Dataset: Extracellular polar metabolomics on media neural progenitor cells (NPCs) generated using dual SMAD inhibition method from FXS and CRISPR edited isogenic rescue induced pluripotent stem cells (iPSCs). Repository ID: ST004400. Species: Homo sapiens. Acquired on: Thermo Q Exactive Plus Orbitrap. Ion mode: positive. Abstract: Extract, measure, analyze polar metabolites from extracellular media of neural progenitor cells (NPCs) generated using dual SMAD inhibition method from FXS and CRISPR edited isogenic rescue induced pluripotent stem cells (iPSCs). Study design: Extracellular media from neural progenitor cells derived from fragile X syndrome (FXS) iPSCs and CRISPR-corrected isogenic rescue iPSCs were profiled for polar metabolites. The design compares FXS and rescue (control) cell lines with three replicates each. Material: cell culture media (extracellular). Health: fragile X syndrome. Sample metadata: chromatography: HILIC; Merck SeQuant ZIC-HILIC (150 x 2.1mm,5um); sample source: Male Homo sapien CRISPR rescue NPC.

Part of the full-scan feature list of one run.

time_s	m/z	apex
71	188.111	7.6e4
71	211.144	7.3e4
71	224.139	7.3e4
71	245.149	6.6e4
71	200.111	6.3e4
73	136.056	2.0e5
73	217.097	1.4e5
73	237.087	8.8e4
73	228.086	8.7e4
73	247.051	8.7e4
73	139.123	8.5e4
73	207.124	7.6e4
74	177.113	7.6e4
76	140.070	2.8e5
76	168.102	1.2e5
76	119.084	9.5e4
76	337.296	8.6e4
76	156.102	8.3e4
76	250.988	6.9e4
76	421.173	6.7e4
77	136.056	1.8e5
77	118.083	1.4e5
77	198.149	1.1e5
77	207.028	1.0e5
77	150.128	8.5e4
77	204.113	7.9e4
77	181.133	7.4e4
77	629.313	6.6e4
77	139.106	5.7e4
79	156.077	9.1e4
79	114.128	9.1e4
80	240.109	1.2e5
80	261.088	9.9e4
80	221.186	8.4e4
80	179.093	8.1e4
83	91.055	3.1e5
83	176.875	8.4e4
83	267.963	7.5e4
84	116.144	1.0e5
86	137.071	3.5e5
